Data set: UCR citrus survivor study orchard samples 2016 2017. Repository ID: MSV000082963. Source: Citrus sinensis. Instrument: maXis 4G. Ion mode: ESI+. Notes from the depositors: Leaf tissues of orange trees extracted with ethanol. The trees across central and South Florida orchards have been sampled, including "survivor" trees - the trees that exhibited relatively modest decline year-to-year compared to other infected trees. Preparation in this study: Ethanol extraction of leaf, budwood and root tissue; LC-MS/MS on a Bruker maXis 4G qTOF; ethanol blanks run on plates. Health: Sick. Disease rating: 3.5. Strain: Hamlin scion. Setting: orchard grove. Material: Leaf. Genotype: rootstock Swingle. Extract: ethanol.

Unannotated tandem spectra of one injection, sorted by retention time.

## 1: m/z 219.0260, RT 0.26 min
98.0120; 5.54%
104.0695; 9.53%
104.1095; 17.08%
105.0309; 5.32%
116.0630; 5.54%
120.9840; 12.41%
140.0056; 5.54%
143.9966; 26.83%
152.0230; 5.54%
160.0678; 4.21%
160.0965; 52.34%
162.0089; 10.64%
163.0255; 3.10%
167.0108; 4.66%
168.9936; 7.10%
170.9828; 4.88%
172.0282; 4.43%
173.0255; 4.43%
174.1505; 6.21%
176.1399; 3.99%
176.9851; 3.99%
177.0257; 6.21%
189.9987; 6.21%
191.0378; 4.88%
198.0566; 4.88%
199.0484; 5.54%
200.0453; 3.99%
208.0453; 6.87%
209.0507; 31.93%
217.0463; 6.43%
219.0244; 100.00%

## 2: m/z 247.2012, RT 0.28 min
104.1058; 100.00%
105.1104; 2.50%
144.0307; 2.73%
144.1002; 14.73%
146.0416; 2.08%
174.0390; 8.61%
192.0320; 2.55%
228.0557; 4.08%
247.2009; 15.80%

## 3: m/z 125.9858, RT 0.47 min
84.9596; 100.00%
102.9701; 36.74%
107.0453; 9.30%
108.9572; 8.84%
125.9851; 31.62%

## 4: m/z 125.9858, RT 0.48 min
81.0327; 9.03%
84.9597; 100.00%
99.0023; 6.95%
116.9733; 10.42%
120.9801; 7.98%
125.9861; 6.95%

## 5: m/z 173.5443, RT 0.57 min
115.0056; 3.30%
119.0126; 4.01%
126.9902; 5.16%
128.0223; 4.73%
129.0111; 4.01%
132.0027; 2.44%
137.0291; 12.61%
139.0349; 2.58%
142.9833; 4.87%
143.0039; 2.72%
145.0497; 3.30%
146.0026; 4.73%
146.9934; 5.59%
147.0324; 4.87%
148.0390; 7.02%
149.0011; 2.58%
149.9647; 3.58%
150.0144; 7.45%
153.0268; 3.30%
154.9139; 4.58%
156.9563; 3.01%
157.0704; 2.29%
158.9916; 3.30%
162.0151; 3.87%
162.0350; 18.33%
163.0383; 3.73%
163.9654; 3.30%
165.0697; 2.58%
170.0283; 3.87%
171.0414; 100.00%
172.0422; 7.88%

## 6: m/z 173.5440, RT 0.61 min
97.9922; 3.81%
98.9753; 2.54%
100.9838; 4.65%
114.9721; 2.54%
115.0004; 4.94%
119.0179; 4.65%
122.0228; 4.94%
130.0328; 2.68%
132.0217; 3.38%
133.0137; 3.38%
133.0347; 2.96%
137.0288; 6.06%
140.9826; 3.81%
142.9808; 4.09%
145.0506; 3.38%
146.0336; 3.67%
150.0132; 7.62%
152.9526; 3.67%
153.0211; 4.51%
155.0397; 2.96%
161.0168; 10.02%
162.0361; 11.00%
166.0748; 3.10%
169.9447; 3.95%
169.9985; 2.96%
170.9955; 4.23%
171.0406; 100.00%

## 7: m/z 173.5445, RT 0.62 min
85.0252; 2.68%
105.0015; 4.23%
109.0265; 3.95%
110.0302; 4.65%
115.0359; 3.10%
128.0244; 3.81%
128.9855; 3.81%
130.0409; 2.54%
132.0027; 7.90%
133.0136; 2.68%
140.0000; 2.54%
142.9651; 3.67%
143.0103; 2.82%
143.9953; 3.81%
144.0977; 2.82%
145.0528; 3.95%
148.0409; 4.51%
148.9740; 3.81%
150.0119; 22.29%
154.0201; 3.38%
154.9730; 5.78%
156.9576; 3.67%
158.0015; 3.81%
158.9949; 2.40%
161.0127; 3.10%
161.0464; 3.38%
162.0342; 24.83%
164.8080; 4.94%
166.0088; 2.26%
170.1841; 2.40%
170.9868; 8.61%
171.0099; 6.49%
171.0403; 100.00%
171.9624; 3.24%
172.0396; 7.05%

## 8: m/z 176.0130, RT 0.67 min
92.9479; 52.51%
103.0223; 57.48%
104.9273; 32.50%
111.0091; 69.98%
120.9687; 44.98%
125.0032; 100.00%
132.9596; 59.99%
148.9791; 47.49%
152.9516; 72.49%
156.9584; 55.02%
156.9728; 55.02%
157.9993; 82.52%
158.9549; 65.01%
160.0793; 55.02%
168.9630; 44.98%

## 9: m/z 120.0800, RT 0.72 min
90.9502; 6.09%
96.9981; 11.64%
97.9916; 5.82%
103.0507; 14.82%
115.0045; 5.55%
118.0614; 7.41%
120.0777; 100.00%

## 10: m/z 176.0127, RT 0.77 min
83.0218; 27.28%
84.0809; 28.42%
92.8998; 26.14%
97.0641; 37.50%
106.9899; 86.40%
115.0334; 26.14%
124.9981; 38.64%
130.0842; 30.68%
138.9915; 15.91%
145.0173; 36.36%
154.9993; 29.54%
155.9729; 39.78%
156.9524; 28.42%
156.9688; 65.92%
158.0038; 100.00%
158.9737; 44.34%
160.0190; 27.28%
170.0459; 29.54%
176.0139; 89.78%

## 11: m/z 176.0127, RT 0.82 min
106.9913; 19.70%
116.9746; 16.67%
121.0040; 27.28%
130.0171; 36.37%
134.9879; 39.40%
138.9652; 53.03%
149.0073; 42.43%
156.9590; 34.85%
158.0017; 92.40%
158.9532; 98.47%
176.0140; 100.00%

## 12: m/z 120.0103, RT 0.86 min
78.9847; 11.87%
96.9949; 11.27%
97.9929; 6.82%
120.0098; 100.00%

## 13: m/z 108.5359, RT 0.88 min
86.0091; 10.03%
86.8811; 13.27%
87.0036; 77.00%
95.0083; 11.33%
96.0078; 100.00%
97.0275; 17.80%
99.0118; 8.09%
102.0159; 7.77%
103.8810; 8.42%
107.0111; 6.15%

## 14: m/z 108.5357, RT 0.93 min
86.0002; 56.01%
87.0031; 85.99%
87.0530; 37.99%
95.0076; 60.01%
96.0117; 100.00%
97.0302; 81.98%
99.9457; 60.01%
105.0127; 34.01%

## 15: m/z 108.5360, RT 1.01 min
86.9992; 14.67%
87.3674; 5.00%
96.0106; 11.34%
97.5139; 6.67%
98.5107; 100.00%
105.5202; 8.67%
108.5328; 7.67%

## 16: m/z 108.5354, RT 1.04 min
82.0083; 56.40%
86.0220; 79.49%
87.0027; 87.16%
88.0035; 66.65%
95.0109; 79.49%
96.0127; 100.00%
99.0027; 46.14%

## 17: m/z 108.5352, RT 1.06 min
87.0039; 34.38%
96.0085; 20.18%
98.5118; 100.00%
105.6956; 4.73%

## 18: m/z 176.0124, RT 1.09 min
120.9522; 15.52%
125.0028; 19.83%
138.9503; 26.72%
149.0444; 30.17%
149.9840; 13.80%
150.0127; 40.51%
153.9560; 13.80%
156.9637; 49.15%
158.0013; 70.68%
176.0130; 100.00%

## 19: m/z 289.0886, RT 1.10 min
173.9918; 9.24%
176.0350; 5.46%
180.9489; 8.40%
217.0663; 10.50%
229.0788; 24.79%
243.0000; 9.24%
243.0516; 17.65%
243.1130; 14.28%
245.0211; 6.72%
246.9082; 7.56%
251.0730; 20.59%
259.0627; 7.98%
262.0620; 16.81%
264.9077; 6.72%
265.0269; 8.40%
266.9195; 14.71%
266.9501; 11.35%
268.0660; 6.72%
271.0912; 12.18%
272.1597; 9.24%
274.0933; 13.87%
285.0165; 14.71%
287.1104; 10.93%
289.0881; 100.00%

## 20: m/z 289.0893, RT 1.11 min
83.0722; 11.74%
97.0646; 5.65%
121.0660; 12.61%
127.0407; 7.82%
149.0617; 14.34%
169.9240; 6.96%
173.9724; 12.61%
187.0445; 10.87%
188.0303; 6.96%
190.0542; 12.18%
209.9525; 16.52%
215.0510; 7.39%
221.0084; 7.82%
228.9338; 11.74%
229.0811; 13.92%
243.0514; 22.17%
244.0342; 9.13%
246.9012; 9.13%
248.9933; 10.87%
251.0645; 28.69%
252.9149; 6.96%
252.9657; 8.70%
262.9350; 9.13%
264.9113; 24.35%
267.9088; 11.30%
270.9253; 10.00%
271.0985; 8.26%
272.1039; 9.56%
273.9230; 11.30%
276.9053; 12.18%
276.9325; 13.05%
279.0584; 7.82%
285.0153; 4.78%
287.0896; 6.96%
287.1055; 6.96%
289.0890; 100.00%

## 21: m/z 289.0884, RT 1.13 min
86.0973; 8.47%
113.0640; 11.29%
116.9830; 7.53%
145.0520; 6.27%
147.0403; 8.78%
155.0870; 6.27%
168.9282; 10.03%
184.9675; 6.27%
186.0006; 12.23%
187.0403; 10.03%
187.9366; 8.15%
199.0114; 6.59%
206.9936; 8.78%
215.0501; 7.53%
229.0880; 24.13%
241.0426; 5.02%
243.0328; 9.09%
243.0687; 14.42%
244.0470; 6.27%
244.1067; 12.54%
245.1167; 6.27%
255.0395; 8.15%
264.9212; 6.27%
266.9828; 5.64%
268.0179; 8.15%
268.0409; 7.84%
269.0709; 5.33%
270.1463; 5.33%
271.0757; 7.21%
272.9333; 5.33%
275.9407; 10.03%
280.0569; 7.21%
282.9159; 5.02%
285.0094; 5.02%
287.1102; 19.75%
289.0889; 100.00%

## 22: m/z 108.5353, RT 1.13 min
87.0056; 100.00%
96.0106; 42.85%
99.0138; 42.85%

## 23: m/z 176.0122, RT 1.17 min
88.9507; 12.61%
89.0575; 15.32%
120.9426; 23.42%
129.0176; 31.53%
132.0355; 20.72%
149.0564; 25.23%
150.0137; 16.22%
152.9506; 14.41%
156.9597; 60.36%
158.0033; 53.15%
158.9677; 34.23%
166.9855; 13.51%
176.0127; 100.00%

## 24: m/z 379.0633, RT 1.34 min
81.0327; 11.11%
97.0243; 12.96%
129.0538; 9.63%
133.0501; 9.63%
147.0410; 17.41%
169.0307; 16.30%
184.0973; 10.00%
202.1064; 21.48%
214.0910; 14.44%
217.0640; 10.00%
220.1182; 100.00%
233.0264; 42.60%
242.0465; 9.26%
245.0311; 9.63%
252.9996; 8.89%
265.9428; 9.26%
273.0453; 10.37%
274.9872; 13.71%
282.9108; 10.74%
291.0462; 13.71%
295.0616; 11.48%
312.9298; 12.60%
314.1387; 9.26%
321.1562; 11.11%
333.6813; 10.74%
337.1778; 10.00%
340.9832; 9.63%
349.0906; 15.55%
351.0986; 28.88%
351.3999; 10.74%
354.8940; 20.00%
359.1990; 9.63%
360.2300; 10.37%
377.0688; 11.85%
377.2200; 11.85%
379.0581; 72.61%

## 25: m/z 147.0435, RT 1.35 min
89.0365; 5.91%
91.0513; 4.64%
92.0568; 11.82%
119.0501; 33.76%
129.0541; 10.55%
147.0421; 100.00%

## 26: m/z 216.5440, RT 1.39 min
85.0262; 12.54%
87.0436; 17.80%
105.0334; 9.02%
117.9984; 7.52%
119.0791; 6.52%
128.0243; 23.06%
137.0264; 7.27%
141.0101; 7.02%
150.0227; 6.77%
153.0132; 8.27%
153.0311; 8.27%
158.9977; 10.53%
161.0505; 10.28%
162.0196; 36.35%
162.1326; 6.77%
162.9932; 11.03%
164.9954; 6.77%
171.0246; 36.84%
173.0284; 8.02%
174.0349; 13.54%
177.0122; 8.77%
180.0290; 6.27%
193.0343; 7.02%
193.0563; 6.77%
195.0490; 12.28%
196.0207; 15.04%
196.8050; 9.27%
198.0815; 6.77%
201.0066; 8.27%
202.9898; 10.78%
204.0472; 57.91%
204.9882; 9.77%
205.0381; 100.00%
207.9826; 8.27%
211.0146; 6.27%
214.0403; 39.60%

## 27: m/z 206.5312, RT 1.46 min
83.0483; 38.69%
84.9631; 29.20%
85.0507; 18.98%
98.9773; 17.51%
105.0379; 41.59%
106.0420; 16.79%
107.0833; 13.14%
118.9331; 16.06%
119.0687; 21.90%
119.0900; 18.24%
122.1034; 21.16%
132.0223; 15.32%
132.0447; 27.74%
134.9894; 11.67%
143.0741; 19.71%
144.0794; 28.47%
145.0818; 18.98%
156.9793; 31.38%
160.0446; 48.17%
160.0897; 14.60%
166.9568; 26.27%
173.0907; 11.67%
177.0153; 13.14%
178.0215; 10.21%
178.0530; 100.00%
184.9699; 54.74%
189.0701; 17.51%
192.0178; 16.06%
195.0200; 16.79%
196.0635; 18.98%
201.9475; 33.58%

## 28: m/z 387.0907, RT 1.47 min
84.0800; 20.90%
98.9731; 12.29%
105.0339; 50.39%
113.0228; 13.53%
147.0461; 21.72%
151.0867; 20.50%
177.0534; 100.00%
178.0541; 23.77%
199.0502; 12.29%
206.1179; 13.94%
207.1019; 12.71%
211.0682; 12.29%
219.0600; 12.29%
223.0786; 13.53%
225.1438; 24.18%
226.0425; 13.94%
226.1411; 13.94%
227.1250; 11.47%
234.9919; 11.88%
235.0532; 13.11%
243.0492; 15.16%
257.0982; 12.29%
271.9381; 20.50%
305.1104; 22.95%
310.1008; 14.76%
349.0300; 14.76%
349.0674; 12.29%
357.0365; 12.71%
357.0918; 25.42%
361.9632; 13.53%
366.9908; 12.71%
371.1156; 15.98%
385.0464; 17.21%
385.1086; 31.96%
385.1407; 27.88%
385.1767; 28.69%

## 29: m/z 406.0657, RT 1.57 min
109.0538; 2.12%
117.0320; 2.65%
145.0262; 14.32%
149.0600; 4.51%
151.0401; 3.05%
156.0976; 3.12%
162.9482; 2.32%
163.0706; 2.52%
177.0541; 100.00%
178.0581; 6.57%
199.0140; 2.39%
199.0365; 4.97%
200.0358; 2.59%
209.0798; 6.90%
233.0261; 15.65%
289.0954; 2.78%
318.1190; 2.12%
378.0921; 2.12%
391.1241; 2.32%
404.1561; 3.05%

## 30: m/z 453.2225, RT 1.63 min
83.0470; 10.19%
105.0306; 11.93%
107.0851; 9.76%
145.0284; 12.37%
148.0733; 11.07%
160.0722; 23.86%
161.0824; 9.98%
165.0780; 6.94%
168.9872; 6.94%
177.0558; 41.21%
178.0478; 13.45%
190.1255; 7.16%
191.1183; 13.01%
201.0758; 6.94%
205.9953; 8.25%
206.0449; 80.03%
207.0419; 11.28%
215.1312; 7.59%
220.1059; 8.03%
238.0573; 7.59%
241.1546; 12.37%
245.0995; 7.16%
255.0384; 6.29%
290.1308; 9.98%
291.0645; 6.94%
325.0551; 8.25%
331.0780; 12.79%
332.0999; 8.68%
386.9888; 7.37%
393.0345; 6.94%
399.9590; 8.25%
435.1469; 6.94%
450.0876; 7.16%
451.0941; 6.51%
451.1753; 6.51%
453.2198; 100.00%
